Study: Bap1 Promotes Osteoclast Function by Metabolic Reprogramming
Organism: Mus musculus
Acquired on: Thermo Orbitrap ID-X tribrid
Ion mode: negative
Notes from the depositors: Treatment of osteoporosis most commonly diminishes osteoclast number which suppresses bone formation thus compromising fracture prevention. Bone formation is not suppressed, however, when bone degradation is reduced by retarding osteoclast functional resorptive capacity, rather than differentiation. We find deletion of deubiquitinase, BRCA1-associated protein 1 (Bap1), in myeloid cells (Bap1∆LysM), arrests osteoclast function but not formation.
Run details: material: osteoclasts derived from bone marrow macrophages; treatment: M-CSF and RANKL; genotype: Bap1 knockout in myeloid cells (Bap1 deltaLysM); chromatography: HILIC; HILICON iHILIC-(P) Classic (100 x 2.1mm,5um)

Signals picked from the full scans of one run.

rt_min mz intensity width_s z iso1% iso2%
1.09 96.009 1.6e4 12 - - -
1.09 867.561 1.5e4 12 - - -
1.09 169.052 1.5e4 5 - - -
1.09 161.082 1.5e4 7 - - -
1.09 219.103 1.4e4 5 - - -
1.09 220.063 1.4e4 5 - - -
1.09 272.162 1.2e4 5 - - -
1.09 127.040 1.1e4 17 - - -
1.09 123.020 1.0e4 12 - - -
1.09 223.134 8.8e3 10 - - -
1.09 127.897 8.6e3 10 - - -
1.09 828.569 8.4e3 7 - - -
1.09 191.108 7.5e3 7 - - -
1.12 243.160 3.0e4 7 - - -
1.12 171.121 2.6e4 7 - - -
1.12 261.134 1.8e4 12 - - -
1.12 193.087 1.4e4 10 - - -
1.12 114.020 1.2e4 27 - - -
1.12 140.025 1.2e4 7 - - -
1.12 74.991 7.2e3 27 - - -
1.15 144.057 2.7e4 10 - - -
1.15 197.097 2.2e4 8 - - -
1.15 227.093 1.6e4 8 - - -
1.15 149.009 1.4e4 13 - - -
1.15 233.103 1.1e4 15 - - -
1.15 97.066 9.1e3 15 - - -
1.15 164.046 9.0e3 8 - - -
1.15 131.061 7.9e3 7 - - -
1.15 168.057 7.8e3 8 - - -
1.15 139.076 6.0e3 13 - - -
1.15 343.198 5.1e3 10 - - -
1.18 117.056 3.4e4 12 - - -
1.18 843.561 3.2e4 12 - - -
1.18 178.062 2.9e4 7 - - -
1.18 321.086 2.5e4 7 - - -
1.18 94.997 2.4e4 7 - - -
1.18 115.030 1.8e4 15 - - -
1.18 82.030 1.8e4 13 - - -
1.18 286.177 1.7e4 15 - - -
1.18 117.046 1.7e4 12 - - -
1.18 156.057 1.7e4 8 - - -
1.18 142.041 1.6e4 12 - - -
1.18 138.020 1.5e4 8 - - -
1.18 99.045 1.5e4 17 - - -
1.18 157.050 1.4e4 20 - - -
1.18 150.031 1.3e4 7 - - -
1.18 237.092 1.2e4 10 - - -
1.18 816.535 1.1e4 7 - - -
1.18 218.024 1.1e4 5 - - -
1.18 806.557 1.0e4 8 - - -
1.18 131.036 9.4e3 10 - - -
1.18 146.072 9.3e3 12 - - -
1.18 167.071 8.6e3 12 - - -
1.18 134.061 6.7e3 8 - - -
1.18 892.574 6.3e3 10 - - -
1.18 84.009 6.2e3 22 - - -
1.20 105.046 3.9e4 10 - - -
1.20 132.057 3.8e4 10 - - -
1.20 171.023 3.1e4 7 - - -
1.20 109.041 2.8e4 7 - - -
1.20 464.315 2.5e4 8 - - -
1.20 159.067 2.3e4 7 - - -
1.20 143.035 2.2e4 20 - - -
1.20 151.040 2.2e4 8 - - -
1.20 337.090 2.0e4 7 - - -
1.20 131.035 1.9e4 8 - - -
1.20 761.545 1.9e4 8 - - -
1.20 79.030 1.8e4 12 - - -
1.20 99.009 1.7e4 7 - - -
1.20 134.072 1.7e4 7 - - -
1.20 221.093 1.7e4 7 - - -
1.20 149.987 1.6e4 7 - - -
1.20 136.040 1.6e4 8 - - -
1.20 157.052 1.5e4 13 - - -
1.20 94.030 1.4e4 19 - - -
1.20 854.594 1.2e4 10 - - -
1.20 148.052 1.2e4 13 - - -
1.20 132.020 1.0e4 8 - - -
1.20 764.503 1.0e4 12 - - -
1.20 164.072 1.0e4 22 - - -
1.20 112.004 7.7e3 7 - - -
1.20 111.045 7.7e3 20 - - -
1.20 135.056 7.6e3 15 - - -
1.20 102.056 6.9e3 47 - - -
1.20 113.024 6.5e3 20 - - -
1.20 126.056 5.8e3 12 - - -
1.20 150.056 5.6e3 25 - - -
1.20 229.065 4.4e3 17 - - -
1.23 180.034 3.9e4 7 - - -
1.23 159.085 3.6e4 7 - - -
1.23 476.279 3.6e4 7 - - -
1.23 191.129 3.5e4 7 - - -
1.23 133.992 3.4e4 7 - - -
1.23 763.561 2.9e4 7 - - -
1.23 145.052 2.6e4 7 - - -
1.23 227.104 2.4e4 7 - - -
1.23 134.036 2.3e4 10 - - -
1.23 123.056 1.8e4 10 - - -
1.23 169.062 1.8e4 8 - - -
1.23 632.320 1.4e4 7 - - -
1.23 85.004 1.4e4 17 - - -
1.23 200.129 1.2e4 10 - - -
1.23 160.052 1.2e4 10 - - -
1.23 199.979 1.2e4 7 - - -
1.23 167.046 9.3e3 8 - - -
1.23 871.594 9.3e3 13 - - -
1.23 162.067 8.5e3 10 - - -
1.23 201.077 8.1e3 14 - - -
1.23 171.068 7.3e3 12 - - -
1.23 481.247 7.0e3 10 - - -
1.23 238.109 6.5e3 17 - - -
1.23 221.068 6.1e3 8 - - -
1.23 778.520 4.6e3 15 - - -
1.23 147.056 4.4e3 13 - - -
1.26 69.009 3.8e4 8 - - -
1.26 178.027 3.7e4 8 2 22 -
1.26 261.067 3.3e4 8 - - -
1.26 357.061 2.9e4 8 - - -
1.26 450.263 2.5e4 7 - - -
1.26 108.020 2.2e4 10 - - -
1.26 146.908 2.1e4 8 - - -
1.26 122.036 1.7e4 8 - - -
1.26 112.040 1.2e4 20 - - -
1.26 133.041 1.1e4 12 - - -
1.26 255.208 9.9e3 8 - - -
1.26 139.051 9.4e3 17 - - -
1.26 187.061 5.4e3 20 - - -
1.26 126.031 5.2e3 22 - - -
1.26 273.135 5.1e3 8 - - -
1.26 239.140 4.8e3 19 - - -
1.29 95.025 3.2e4 12 - - -
1.29 205.029 2.8e4 7 - - -
1.29 136.052 2.4e4 12 - - -
1.29 437.268 2.2e4 7 - - -
1.29 226.552 2.0e4 10 - - -
1.29 582.377 2.0e4 7 - - -
1.29 628.327 1.8e4 7 - - -
1.29 125.036 1.8e4 12 - - -
1.29 144.045 1.7e4 10 - - -
1.29 146.025 1.6e4 7 - - -
1.29 630.340 1.3e4 7 - - -
1.29 229.145 1.3e4 8 - - -
1.29 424.247 1.1e4 7 - - -
1.29 606.339 9.4e3 5 - - -
1.29 454.112 8.8e3 7 - - -
1.29 267.091 8.4e3 8 - - -
1.29 161.046 7.4e3 25 - - -
1.29 111.056 6.8e3 10 - - -
1.29 201.125 5.9e3 7 - - -
1.29 68.996 5.4e3 19 - - -
1.29 141.021 5.0e3 19 - - -
1.32 570.340 4.0e4 8 - - -
1.32 97.041 3.9e4 14 - - -
1.32 100.023 3.7e4 7 - - -
1.32 540.331 3.3e4 7 1 28 -
1.32 190.029 3.3e4 7 - - -
1.32 162.023 3.1e4 7 - - -
1.32 158.046 2.5e4 8 - - -
1.32 568.362 2.2e4 7 - - -
1.32 580.326 2.2e4 7 - - -
1.32 219.078 2.1e4 7 - - -
1.32 435.252 2.1e4 7 - - -
1.32 203.013 2.0e4 7 - - -
1.32 93.046 1.9e4 13 - - -
1.32 318.113 1.8e4 7 - - -
1.32 400.220 1.8e4 7 - - -
1.32 191.083 1.5e4 5 - - -
1.32 148.077 1.3e4 7 - - -
1.32 237.134 1.3e4 7 - - -
1.32 568.325 1.0e4 7 - - -
1.32 127.051 1.0e4 19 - - -
1.32 173.045 7.3e3 20 - - -
1.32 258.146 7.1e3 10 - - -
1.32 227.140 6.9e3 8 - - -
1.32 288.157 6.6e3 7 - - -
1.32 248.973 6.6e3 15 - - -
1.32 125.900 6.5e3 14 - - -
1.32 96.985 6.1e3 8 - - -
1.32 156.001 5.6e3 12 - - -
1.32 134.895 5.5e3 8 - - -
1.32 329.183 3.8e3 10 - - -
1.32 774.543 3.6e3 15 - - -
1.32 93.019 3.4e3 19 - - -
1.35 554.309 3.4e4 7 - - -
1.35 138.056 3.0e4 8 - - -
1.35 537.332 2.8e4 7 1 32 -
1.35 122.976 2.0e4 10 - - -
1.35 542.310 1.9e4 5 - - -
1.35 95.952 1.8e4 5 - - -
1.35 86.025 1.8e4 17 - - -
1.35 842.560 1.1e4 17 - - -
1.35 67.030 7.2e3 8 - - -
1.35 192.034 7.2e3 13 - - -
1.35 187.109 5.2e3 10 - - -
1.35 113.989 3.4e3 15 - - -
1.37 164.015 1.8e4 8 - - -
1.37 101.024 1.8e4 14 - - -
1.37 174.023 1.7e4 8 - - -
1.37 137.007 6.1e3 7 - - -
1.37 82.961 5.3e3 7 - - -
